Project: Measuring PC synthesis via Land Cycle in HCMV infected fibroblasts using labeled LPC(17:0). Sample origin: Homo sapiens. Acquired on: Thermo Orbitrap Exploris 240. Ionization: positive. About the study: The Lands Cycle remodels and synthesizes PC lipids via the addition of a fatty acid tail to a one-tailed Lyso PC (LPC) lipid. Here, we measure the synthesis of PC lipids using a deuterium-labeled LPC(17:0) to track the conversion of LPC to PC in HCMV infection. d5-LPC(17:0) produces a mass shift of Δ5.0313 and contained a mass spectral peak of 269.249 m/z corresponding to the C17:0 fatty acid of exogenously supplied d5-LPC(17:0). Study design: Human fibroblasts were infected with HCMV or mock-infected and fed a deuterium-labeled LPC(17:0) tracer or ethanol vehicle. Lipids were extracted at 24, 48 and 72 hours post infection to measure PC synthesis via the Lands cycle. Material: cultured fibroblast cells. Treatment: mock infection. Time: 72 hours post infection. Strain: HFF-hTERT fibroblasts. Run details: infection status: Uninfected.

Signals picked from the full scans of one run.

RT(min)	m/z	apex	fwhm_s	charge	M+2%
1.41	658.511	8.1e4	5	-	-
1.41	720.463	7.2e4	4	-	-
1.41	660.508	7.1e4	4	-	-
1.43	782.442	3.4e5	6	-	-
1.43	780.444	2.9e5	6	-	-
1.43	784.438	2.8e5	6	-	-
1.43	777.486	2.1e5	6	-	-
1.43	779.483	1.8e5	6	-	-
1.43	778.447	1.4e5	6	-	-
1.43	430.696	1.4e5	7	-	-
1.43	606.569	1.3e5	7	-	-
1.43	842.396	1.2e5	5	-	-
1.43	757.665	1.2e5	6	-	-
1.43	755.667	1.1e5	4	-	-
1.43	372.738	1.1e5	12	-	-
1.43	550.608	1.1e5	7	-	-
1.43	760.623	1.0e5	6	-	-
1.43	768.537	1.0e5	4	-	-
1.43	256.821	9.9e4	6	-	-
1.43	781.480	9.7e4	6	-	-
1.43	668.522	9.4e4	6	-	-
1.43	374.735	9.1e4	7	-	-
1.43	492.649	8.9e4	9	-	-
1.43	766.614	8.9e4	6	-	-
1.43	604.572	8.5e4	7	-	-
1.43	771.570	8.4e4	7	-	-
1.43	776.525	8.3e4	7	-	-
1.43	434.691	7.1e4	7	-	-
1.43	610.563	6.8e4	7	-	-
1.43	759.662	6.8e4	7	-	-
1.43	254.824	6.8e4	9	-	-
1.43	844.394	6.1e4	5	-	-
1.43	1068.214	6.0e4	5	-	-
1.43	1070.212	5.6e4	4	-	-
1.43	1066.218	5.5e4	3	-	-
1.43	1301.112	4.9e4	5	-	-
1.44	772.531	2.1e5	5	-	-
1.44	786.435	2.0e5	5	-	-
1.44	958.314	1.8e5	6	-	-
1.44	767.575	1.8e5	6	-	-
1.44	770.533	1.8e5	6	-	-
1.44	775.489	1.7e5	6	-	-
1.44	774.528	1.5e5	6	-	-
1.44	1310.062	1.5e5	4	-	-
1.44	786.508	1.5e5	8	-	-
1.44	1308.064	1.4e5	5	-	-
1.44	762.620	1.4e5	5	-	-
1.44	769.572	1.3e5	6	-	-
1.44	432.694	1.3e5	7	-	-
1.44	781.552	1.3e5	10	-	-
1.44	765.578	1.2e5	6	-	-
1.44	548.611	1.2e5	7	-	-
1.44	956.317	1.2e5	7	-	-
1.44	1312.058	1.1e5	6	-	-
1.44	900.355	1.1e5	7	-	-
1.44	914.332	1.1e5	7	-	-
1.44	764.617	1.1e5	6	-	-
1.44	960.311	1.0e5	7	-	-
1.44	1304.070	1.0e5	4	-	-
1.44	666.525	1.0e5	7	-	-
1.44	840.400	1.0e5	6	-	-
1.44	664.528	9.9e4	8	-	-
1.44	898.358	9.8e4	6	-	-
1.44	788.432	9.6e4	6	-	-
1.44	773.492	9.5e4	5	-	-
1.44	1322.042	9.2e4	9	-	-
1.44	1016.273	9.1e4	6	-	-
1.44	740.457	8.7e4	6	-	-
1.44	752.709	8.6e4	6	-	-
1.44	662.530	8.0e4	6	-	-
1.44	546.614	8.0e4	7	-	-
1.44	763.581	7.9e4	5	-	-
1.44	838.403	7.6e4	7	-	-
1.44	1304.216	7.5e4	5	-	-
1.44	1302.220	7.4e4	5	-	-
1.44	896.361	7.1e4	6	-	-
1.44	750.712	7.1e4	5	-	-
1.44	761.659	7.1e4	4	-	-
1.44	754.706	7.1e4	5	-	-
1.44	854.377	7.0e4	10	-	-
1.44	1330.030	6.9e4	7	-	-
1.44	1018.270	6.9e4	7	-	-
1.44	962.309	6.7e4	5	-	-
1.44	370.741	6.2e4	8	-	-
1.44	428.700	6.0e4	8	-	-
1.44	1314.056	5.9e4	7	-	-
1.44	1332.025	5.7e4	8	-	-
1.44	258.818	5.7e4	4	-	-
1.44	722.486	5.6e4	5	-	-
1.44	1132.189	5.5e4	6	-	-
1.44	749.751	5.3e4	4	-	-
1.44	1319.083	5.2e4	6	-	-
1.44	783.477	5.1e4	7	-	-
1.44	726.480	5.0e4	4	-	-
1.44	799.451	5.0e4	8	-	-
1.45	798.415	3.3e5	10	-	-
1.45	793.460	1.8e5	9	-	-
1.45	795.457	1.4e5	11	-	-
1.45	1306.068	1.4e5	6	-	-
1.45	1326.036	1.4e5	7	-	-
1.45	972.291	1.3e5	9	-	-
1.45	608.566	1.3e5	7	-	-
1.45	916.329	1.3e5	8	-	-
1.45	490.652	1.3e5	6	-	-
1.45	794.421	1.2e5	11	-	-
1.45	1014.275	9.3e4	6	-	-
1.45	1030.249	9.2e4	7	-	-
1.45	778.594	8.7e4	10	-	-
1.45	806.403	8.3e4	7	-	-
1.45	978.282	8.3e4	8	-	-
1.45	724.483	7.9e4	6	-	-
1.45	1034.244	7.8e4	9	-	-
1.45	1314.128	7.5e4	5	-	-
1.45	954.320	7.5e4	7	-	-
1.45	678.504	7.2e4	11	-	-
1.45	789.466	7.1e4	10	-	-
1.45	912.335	7.1e4	9	-	-
1.45	774.600	6.9e4	7	-	-
1.45	902.352	6.9e4	6	-	-
1.45	773.639	6.9e4	10	-	-
1.45	1148.164	6.9e4	6	-	-
1.45	1036.241	6.5e4	7	-	-
1.45	747.754	6.5e4	7	-	-
1.45	758.626	6.0e4	6	-	-
1.45	1318.049	5.9e4	6	-	-
1.45	1301.258	5.5e4	4	-	-
1.45	1303.109	5.4e4	5	-	-
1.45	1321.080	5.2e4	7	-	-
1.45	834.383	4.9e4	7	-	-
1.45	1302.074	4.9e4	4	-	-
1.47	800.413	2.4e5	10	-	-
1.47	802.410	1.7e5	8	-	-
1.47	974.288	1.5e5	9	-	-
1.47	788.505	1.5e5	10	-	-
1.47	790.502	1.3e5	9	-	-
1.47	488.655	1.1e5	7	-	-
1.47	624.540	1.0e5	13	-	-
1.47	783.549	1.0e5	11	-	-
1.47	564.585	9.5e4	14	-	-
1.47	1328.033	8.6e4	7	-	-
1.47	970.294	8.3e4	9	-	-
1.47	780.591	7.9e4	9	-	-
1.47	792.425	6.0e4	8	-	-
1.47	1012.278	5.6e4	6	-	-
1.47	1323.076	5.6e4	4	-	-
1.47	766.686	4.8e4	9	-	-
1.48	791.463	1.5e5	9	-	-
1.48	1324.038	1.4e5	7	-	-
1.48	797.454	1.1e5	8	-	-
1.48	1032.246	1.1e5	8	-	-
1.48	562.588	8.8e4	9	-	-
1.48	787.544	7.2e4	10	-	-
1.48	792.499	7.2e4	11	-	-
1.48	1361.977	7.1e4	9	-	-
1.48	860.368	6.9e4	11	-	-
1.48	1320.045	6.4e4	10	-	-
1.48	808.399	6.4e4	13	-	-
1.48	1330.102	6.1e4	7	-	-
1.48	1315.235	5.5e4	8	-	-
1.48	1328.104	5.4e4	9	-	-
1.48	771.641	5.3e4	8	-	-
1.48	1333.060	5.0e4	11	-	-
1.49	814.390	2.8e5	12	1	-
1.49	796.418	2.8e5	10	1	-
1.49	622.543	1.4e5	12	-	-
1.49	988.265	1.2e5	8	-	-
1.49	506.626	1.1e5	13	-	-
1.49	856.374	1.1e5	10	-	-
1.49	1338.016	1.1e5	9	-	-
1.49	976.285	1.1e5	9	-	-
1.49	1342.010	1.1e5	10	-	-
1.49	918.326	1.0e5	8	-	-
1.49	858.371	1.0e5	8	-	-
1.49	682.498	1.0e5	11	-	-
1.49	784.510	9.4e4	9	-	-
1.49	785.546	9.2e4	12	-	-
1.49	874.345	9.2e4	12	-	-
1.49	680.502	8.0e4	11	-	-
1.49	1344.006	7.9e4	12	-	-
1.49	1336.018	7.8e4	12	-	-
1.49	508.623	7.1e4	12	-	-
1.49	626.537	6.8e4	14	-	-
1.49	813.391	6.5e4	6	-	-
1.49	876.342	6.5e4	10	-	-
1.49	1325.145	6.0e4	6	-	-
1.49	564.359	5.3e4	4	-	-
1.49	799.414	4.9e4	6	-	-
1.49	1106.180	4.9e4	4	-	-
1.49	738.460	4.8e4	11	-	-
1.51	811.431	1.2e5	12	-	-
1.51	810.395	1.1e5	12	-	-
1.51	446.671	1.0e5	12	-	-
1.51	872.348	8.4e4	12	-	-
1.51	448.668	8.1e4	14	-	-
1.51	804.406	8.1e4	9	1	-
1.51	806.476	8.1e4	18	-	-
1.51	1346.004	7.1e4	8	-	-
1.51	813.428	7.1e4	12	-	-
1.51	1050.218	7.0e4	12	-	-
1.51	684.496	5.4e4	12	-	-
